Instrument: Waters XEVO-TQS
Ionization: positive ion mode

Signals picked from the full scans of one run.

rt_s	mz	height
220	536.077	5.1e7
220	611.417	4.9e7
220	513.801	4.6e7
220	487.173	4.3e7
220	535.565	3.6e7
222	611.353	5.5e7
222	535.949	5.1e7
223	535.885	4.9e7
224	305.628	4.0e7
225	714.726	1.3e8
225	715.110	1.3e8
225	715.046	1.3e8
225	714.790	1.3e8
225	714.854	1.3e8
225	714.918	1.3e8
225	714.982	1.3e8
225	201.982	7.1e7
225	535.821	4.9e7
225	459.711	4.2e7
226	714.662	1.3e8
226	714.598	1.3e8
226	715.174	1.3e8
226	202.174	7.2e7
226	202.110	6.9e7
226	202.238	6.8e7
226	202.046	6.7e7
226	202.302	6.6e7
226	201.918	6.6e7
226	202.366	6.2e7
226	201.854	5.8e7
226	362.666	3.5e7
226	487.685	3.2e7
227	714.534	1.3e8
227	715.238	1.3e8
227	715.302	1.3e8
227	715.366	1.3e8
227	715.430	1.3e8
227	715.814	1.2e8
227	715.558	1.2e8
227	715.750	1.1e8
227	715.622	1.1e8
227	716.134	1.0e8
227	716.262	8.4e7
227	714.342	6.5e7
227	716.454	5.1e7
227	716.518	4.4e7
227	716.774	3.3e7
227	240.330	3.2e7
227	240.074	3.1e7
227	408.821	3.0e7
228	714.470	1.3e8
228	715.494	1.3e8
228	714.406	1.2e8
228	716.006	1.2e8
228	716.070	1.2e8
228	715.942	1.1e8
228	715.686	1.1e8
228	715.878	1.1e8
228	716.198	9.9e7
228	716.326	6.8e7
228	716.390	6.1e7
228	716.582	3.9e7
228	716.646	3.4e7
230	716.710	3.5e7
235	409.269	3.7e7
239	832.818	3.1e7
241	362.666	3.0e7
242	832.690	2.9e7
244	714.918	1.3e8
247	409.013	3.4e7
250	714.790	1.3e8
250	714.854	1.3e8
250	714.918	1.3e8
250	714.982	1.3e8
250	832.882	3.0e7
250	409.397	3.0e7
251	714.662	1.3e8
252	714.726	1.3e8
252	734.248	3.9e7
255	738.281	3.7e7
256	737.065	6.9e7
256	736.617	5.6e7
256	694.436	5.3e7
256	736.553	5.0e7
256	737.641	4.5e7
256	692.323	3.7e7
257	737.001	7.0e7
257	736.937	6.9e7
257	737.129	6.5e7
257	736.809	6.4e7
257	737.193	6.3e7
257	737.321	5.0e7
257	737.449	4.8e7
257	737.769	4.7e7
257	737.513	4.6e7
257	737.705	4.5e7
257	736.488	4.3e7
257	327.330	4.2e7
257	326.498	4.1e7
257	738.217	4.1e7
257	760.235	3.1e7
258	736.873	6.7e7
258	736.745	6.5e7
258	737.257	5.5e7
258	737.897	4.8e7
258	737.833	4.8e7
258	738.025	4.7e7
258	737.577	4.6e7
258	738.153	4.4e7
258	831.794	3.8e7
258	757.483	3.5e7
258	694.628	3.4e7
258	712.550	3.3e7
258	832.242	3.2e7
259	738.089	4.7e7
259	712.486	3.8e7
259	759.403	3.5e7
259	831.602	3.2e7
260	694.692	3.5e7
262	712.358	6.5e7
262	737.385	5.0e7
262	694.500	4.7e7
263	736.680	6.1e7
263	737.961	4.5e7
263	694.564	3.9e7
263	832.178	3.8e7
263	694.756	3.2e7
264	709.285	4.0e7
264	832.114	3.7e7
264	831.730	3.4e7
264	831.666	3.3e7
264	327.394	3.2e7
265	831.858	3.8e7
265	686.371	3.2e7
266	832.754	3.2e7
272	303.644	4.9e7
272	832.946	2.9e7
275	609.433	3.0e7
276	831.602	3.2e7
281	716.006	2.9e7
282	709.285	3.8e7
282	760.235	3.1e7
283	694.692	2.9e7
284	409.269	4.3e7
284	408.949	4.1e7
288	362.666	3.2e7
288	408.693	2.9e7
289	408.821	3.7e7
291	715.750	3.0e7
291	833.010	3.0e7
292	734.312	3.4e7
296	362.666	2.9e7
300	832.818	2.7e7
302	832.882	2.9e7
303	409.461	3.0e7
303	240.074	3.0e7
304	535.949	2.8e7
305	733.672	6.8e7
305	715.622	3.0e7
305	737.577	2.9e7
305	536.141	2.8e7
306	733.864	6.7e7
306	734.120	5.6e7
306	737.705	3.1e7
306	715.558	3.1e7
310	692.323	3.0e7
311	709.285	3.5e7
313	536.013	3.0e7
313	487.685	2.9e7
316	103.644	6.2e7
318	103.836	1.0e8
318	104.348	9.1e7
318	104.412	6.5e7
318	715.814	2.8e7
319	104.220	1.2e8
319	104.028	1.1e8
319	104.156	1.1e8
319	104.284	1.1e8
319	103.900	1.1e8
319	103.964	1.1e8
319	103.772	9.2e7
319	103.708	8.0e7
320	104.092	1.2e8
320	409.205	4.3e7
320	408.885	3.9e7
320	240.138	3.0e7
321	103.580	3.4e7
322	715.878	3.0e7
323	734.248	4.2e7
324	734.056	5.9e7
326	832.562	2.7e7
327	694.692	2.7e7
328	535.949	2.9e7
329	733.928	5.9e7
329	734.184	4.9e7
329	536.013	3.1e7
330	692.323	3.3e7
331	409.461	3.3e7
331	535.821	2.8e7
332	831.602	2.7e7
334	536.141	3.0e7
334	832.306	2.8e7
337	240.010	2.7e7
338	832.626	2.7e7
339	362.666	3.1e7
339	609.433	2.8e7
342	303.644	4.3e7
343	760.235	3.0e7
343	832.754	2.8e7
344	694.692	2.9e7
346	240.138	3.0e7
346	832.562	2.8e7
350	535.885	2.9e7
351	409.141	4.3e7
351	715.558	3.2e7
351	715.878	3.0e7
351	239.946	2.8e7
352	715.622	2.9e7
352	715.686	2.9e7
352	716.006	2.8e7
354	686.435	2.8e7
358	832.498	2.9e7
358	832.690	2.8e7
359	737.321	2.8e7
360	240.074	2.8e7
361	612.313	3.1e7
362	694.564	3.4e7
363	833.010	3.0e7
363	832.946	3.0e7
364	831.602	2.9e7
366	833.074	2.8e7
367	832.434	2.7e7
369	715.942	2.7e7
371	832.242	2.9e7
372	694.628	2.9e7
372	694.692	2.8e7
375	535.885	2.9e7
375	408.693	2.7e7
375	240.010	2.6e7
376	515.850	2.9e7
377	833.138	2.6e7
378	303.644	4.0e7
379	535.949	2.9e7
379	734.376	2.8e7
380	832.306	2.7e7
382	715.814	3.0e7
385	715.686	2.9e7
386	686.435	3.0e7
387	715.878	2.8e7
388	408.757	3.5e7
390	240.138	3.1e7
390	240.266	3.0e7
391	409.013	4.3e7
391	409.461	3.2e7
391	515.850	2.9e7
392	409.333	4.2e7
392	535.821	2.9e7
392	408.693	2.8e7
393	833.074	2.7e7
394	715.622	3.1e7
394	715.750	3.1e7
394	832.754	3.0e7
394	536.077	2.9e7
395	760.299	2.6e7
396	612.313	3.0e7
398	714.406	3.3e7
402	832.306	2.7e7
403	515.850	2.9e7
404	709.285	3.6e7
404	609.433	3.2e7
404	832.562	2.9e7
406	459.775	2.8e7
408	240.202	3.0e7
408	240.266	3.0e7
408	240.138	2.9e7
408	832.690	2.9e7
408	536.141	2.8e7
409	694.628	2.9e7
410	715.686	3.0e7
410	716.006	2.7e7
411	240.330	3.0e7
412	240.074	2.8e7
413	715.878	2.9e7
415	487.685	3.3e7
416	694.692	2.9e7
417	303.644	5.0e7
417	760.299	2.5e7
419	832.306	2.8e7
419	832.690	2.7e7
419	832.626	2.6e7
420	832.818	2.9e7
420	712.550	2.8e7
425	760.235	3.2e7
425	240.330	2.8e7
428	715.686	3.0e7
428	832.626	2.8e7
428	408.693	2.8e7
428	833.074	2.5e7
429	686.371	3.2e7
429	515.850	3.0e7
431	734.312	3.8e7
431	686.435	3.1e7
431	536.141	2.9e7
432	240.010	2.9e7
434	715.814	2.8e7
435	303.644	3.5e7
435	535.949	3.0e7
436	715.558	2.8e7
439	362.666	3.4e7
440	409.077	4.5e7
440	409.397	3.6e7
440	409.461	3.3e7
442	833.074	2.9e7
443	831.602	3.0e7
443	832.754	2.8e7
444	694.628	2.9e7
444	459.775	2.7e7
445	832.562	3.3e7
447	515.850	3.2e7
448	712.550	2.6e7
451	737.257	2.9e7
451	832.690	2.8e7
452	535.885	2.9e7
458	239.882	3.8e7
459	239.946	4.2e7
459	240.202	3.8e7
460	126.180	1.3e8
460	126.116	1.3e8
460	126.052	1.3e8
460	125.988	1.3e8
460	125.924	1.3e8
460	125.796	1.3e8
460	125.732	1.3e8
460	125.860	1.3e8
460	240.010	4.4e7
460	240.138	4.2e7
460	240.074	4.2e7
460	239.818	3.6e7
461	125.604	1.3e8
461	125.668	1.3e8
463	126.244	1.3e8
463	125.540	1.3e8
464	240.266	3.8e7
465	255.566	1.3e8
465	255.630	1.3e8
465	255.694	1.3e8
465	255.822	1.3e8
465	255.886	1.3e8
465	255.950	1.3e8
465	256.014	1.3e8
465	256.078	1.3e8
465	255.758	1.3e8
465	167.346	4.5e7
466	256.142	1.3e8
466	214.978	1.3e8
466	166.578	7.6e7
467	214.722	1.3e8
467	214.786	1.3e8
467	214.850	1.3e8
467	214.914	1.3e8
467	215.042	1.3e8
467	215.106	1.3e8
467	167.154	9.3e7
467	166.770	9.1e7
467	166.706	9.0e7
467	166.642	8.5e7
467	81.555	6.1e7
467	81.683	5.6e7
468	214.594	1.3e8
468	214.658	1.3e8
468	255.502	1.3e8
468	126.308	1.3e8
468	126.372	9.1e7
468	98.009	8.9e7
468	98.202	8.2e7
469	344.422	9.2e7
469	98.138	8.4e7
469	344.294	6.7e7
469	256.334	6.6e7
469	98.266	6.2e7
469	394.802	5.8e7
469	81.299	5.6e7
469	394.354	4.5e7
469	81.811	4.3e7
471	256.206	1.3e8
471	125.476	1.3e8
471	255.438	1.3e8
471	256.270	1.2e8
471	344.806	1.2e8
471	344.870	1.1e8
471	344.678	1.1e8
471	344.614	1.0e8
471	344.486	9.8e7
471	98.074	9.0e7
471	97.881	8.9e7
471	97.753	8.1e7
471	81.619	6.6e7
471	81.491	5.8e7
471	394.546	5.4e7
471	394.610	5.4e7
